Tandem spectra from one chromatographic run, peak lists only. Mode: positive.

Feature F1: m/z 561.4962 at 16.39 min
<peak mz="158.9610" i="74"/> <peak mz="281.0945" i="74"/> <peak mz="281.1212" i="100"/> <peak mz="283.1703" i="72"/> <peak mz="285.1497" i="75"/> <peak mz="299.0880" i="66"/> <peak mz="380.9393" i="82"/> <peak mz="409.7621" i="74"/> <peak mz="419.3044" i="68"/> <peak mz="445.4973" i="71"/> <peak mz="476.4026" i="82"/> <peak mz="526.8073" i="85"/> <peak mz="550.9821" i="69"/> <peak mz="554.1398" i="66"/> <peak mz="558.4912" i="71"/> <peak mz="559.1970" i="69"/> <peak mz="559.3521" i="71"/> <peak mz="559.8513" i="65"/>

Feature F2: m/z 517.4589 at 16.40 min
<peak mz="158.9650" i="90"/> <peak mz="171.2009" i="100"/> <peak mz="173.0783" i="86"/> <peak mz="184.8876" i="76"/> <peak mz="209.1225" i="88"/> <peak mz="242.9236" i="80"/> <peak mz="415.7907" i="69"/> <peak mz="443.3953" i="86"/> <peak mz="446.9561" i="73"/> <peak mz="461.3463" i="63"/> <peak mz="477.2283" i="80"/> <peak mz="485.4017" i="82"/> <peak mz="494.2018" i="92"/> <peak mz="515.2642" i="75"/> <peak mz="515.3475" i="96"/>

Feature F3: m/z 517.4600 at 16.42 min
<peak mz="215.1282" i="65"/> <peak mz="217.0972" i="65"/> <peak mz="226.9527" i="69"/> <peak mz="303.9224" i="61"/> <peak mz="311.9336" i="60"/> <peak mz="313.2566" i="100"/> <peak mz="379.1274" i="76"/> <peak mz="379.3057" i="71"/> <peak mz="381.2850" i="66"/> <peak mz="431.0446" i="85"/> <peak mz="445.0311" i="73"/> <peak mz="449.9062" i="56"/> <peak mz="452.8363" i="71"/> <peak mz="455.3320" i="50"/> <peak mz="474.9615" i="65"/> <peak mz="515.3522" i="47"/> <peak mz="515.4338" i="45"/>

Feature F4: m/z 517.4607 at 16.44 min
<peak mz="140.0426" i="44"/> <peak mz="149.8992" i="42"/> <peak mz="161.1353" i="44"/> <peak mz="221.0059" i="40"/> <peak mz="232.9866" i="63"/> <peak mz="238.8526" i="55"/> <peak mz="274.0587" i="53"/> <peak mz="301.1394" i="100"/> <peak mz="347.1717" i="48"/> <peak mz="381.1763" i="46"/> <peak mz="393.3166" i="43"/> <peak mz="402.8582" i="40"/> <peak mz="405.2425" i="46"/> <peak mz="417.2408" i="56"/> <peak mz="482.1756" i="40"/> <peak mz="495.3219" i="74"/> <peak mz="505.7047" i="40"/> <peak mz="515.3646" i="40"/>

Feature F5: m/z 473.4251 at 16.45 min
<peak mz="143.0686" i="66"/> <peak mz="143.1258" i="76"/> <peak mz="265.9716" i="76"/> <peak mz="303.8878" i="70"/> <peak mz="336.9139" i="100"/> <peak mz="362.9131" i="63"/> <peak mz="383.3047" i="81"/> <peak mz="415.0323" i="76"/> <peak mz="470.7853" i="92"/> <peak mz="471.2691" i="63"/>

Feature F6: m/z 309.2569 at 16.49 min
<peak mz="94.9651" i="31"/> <peak mz="108.9223" i="33"/> <peak mz="111.0395" i="29"/> <peak mz="169.1582" i="45"/> <peak mz="185.1481" i="28"/> <peak mz="186.1470" i="30"/> <peak mz="211.8604" i="28"/> <peak mz="212.2040" i="28"/> <peak mz="217.2269" i="30"/> <peak mz="221.1561" i="29"/> <peak mz="226.2145" i="28"/> <peak mz="234.2984" i="36"/> <peak mz="240.2425" i="30"/> <peak mz="245.8083" i="31"/> <peak mz="263.9250" i="30"/> <peak mz="278.0738" i="33"/> <peak mz="284.2899" i="100"/> <peak mz="307.1605" i="28"/>

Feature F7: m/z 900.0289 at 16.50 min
<peak mz="155.0702" i="60"/> <peak mz="299.1061" i="65"/> <peak mz="329.2981" i="62"/> <peak mz="367.1259" i="89"/> <peak mz="557.2144" i="64"/> <peak mz="626.2542" i="83"/> <peak mz="639.2582" i="80"/> <peak mz="718.3127" i="77"/> <peak mz="726.3077" i="58"/> <peak mz="727.8295" i="64"/> <peak mz="761.8175" i="54"/> <peak mz="763.2737" i="51"/> <peak mz="771.3154" i="100"/> <peak mz="796.7435" i="60"/> <peak mz="804.3231" i="55"/> <peak mz="804.8195" i="51"/> <peak mz="805.3262" i="64"/> <peak mz="847.8594" i="66"/>

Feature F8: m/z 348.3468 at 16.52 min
<peak mz="111.1118" i="48"/> <peak mz="160.1618" i="42"/> <peak mz="171.8788" i="39"/> <peak mz="179.0596" i="41"/> <peak mz="199.1711" i="53"/> <peak mz="203.1340" i="44"/> <peak mz="302.1836" i="43"/> <peak mz="305.2148" i="38"/> <peak mz="309.2039" i="100"/> <peak mz="327.8653" i="46"/> <peak mz="333.2021" i="46"/> <peak mz="341.1282" i="38"/>

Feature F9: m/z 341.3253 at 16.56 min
<peak mz="102.1172" i="51"/> <peak mz="142.1630" i="46"/> <peak mz="172.8819" i="54"/> <peak mz="182.9820" i="46"/> <peak mz="247.8304" i="44"/> <peak mz="255.0982" i="45"/> <peak mz="274.8663" i="52"/> <peak mz="279.1824" i="43"/> <peak mz="281.1711" i="47"/> <peak mz="283.2406" i="47"/> <peak mz="292.2983" i="64"/> <peak mz="301.1339" i="48"/> <peak mz="301.2118" i="55"/> <peak mz="325.3723" i="39"/> <peak mz="325.7816" i="70"/> <peak mz="339.1567" i="44"/> <peak mz="339.2492" i="100"/>

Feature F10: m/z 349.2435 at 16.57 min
<peak mz="109.1048" i="80"/> <peak mz="216.0632" i="65"/> <peak mz="234.9805" i="68"/> <peak mz="238.1977" i="68"/> <peak mz="244.0508" i="72"/> <peak mz="280.9109" i="65"/> <peak mz="308.1838" i="100"/> <peak mz="309.2189" i="68"/> <peak mz="319.9634" i="72"/> <peak mz="336.7932" i="89"/> <peak mz="347.1530" i="83"/> <peak mz="347.2025" i="59"/>

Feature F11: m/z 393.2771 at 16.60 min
<peak mz="200.8624" i="73"/> <peak mz="249.1512" i="100"/> <peak mz="318.1967" i="92"/> <peak mz="355.2162" i="71"/> <peak mz="374.2104" i="82"/>

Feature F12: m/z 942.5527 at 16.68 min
<peak mz="367.3616" i="69"/> <peak mz="385.3784" i="52"/> <peak mz="453.4411" i="75"/> <peak mz="471.4637" i="71"/> <peak mz="485.4972" i="48"/> <peak mz="539.5275" i="53"/> <peak mz="625.6231" i="63"/> <peak mz="639.6451" i="54"/> <peak mz="643.6317" i="73"/> <peak mz="711.7001" i="97"/> <peak mz="761.7735" i="60"/> <peak mz="804.8000" i="76"/> <peak mz="807.8035" i="56"/> <peak mz="811.8107" i="50"/> <peak mz="847.8425" i="100"/> <peak mz="857.8950" i="64"/> <peak mz="891.9090" i="59"/> <peak mz="935.1036" i="62"/>

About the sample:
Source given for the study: Microbial and fungal isolates from lichen
Instrument: maXis
Sample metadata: material: agar culture extract
Title: Lichen isolates
Accession: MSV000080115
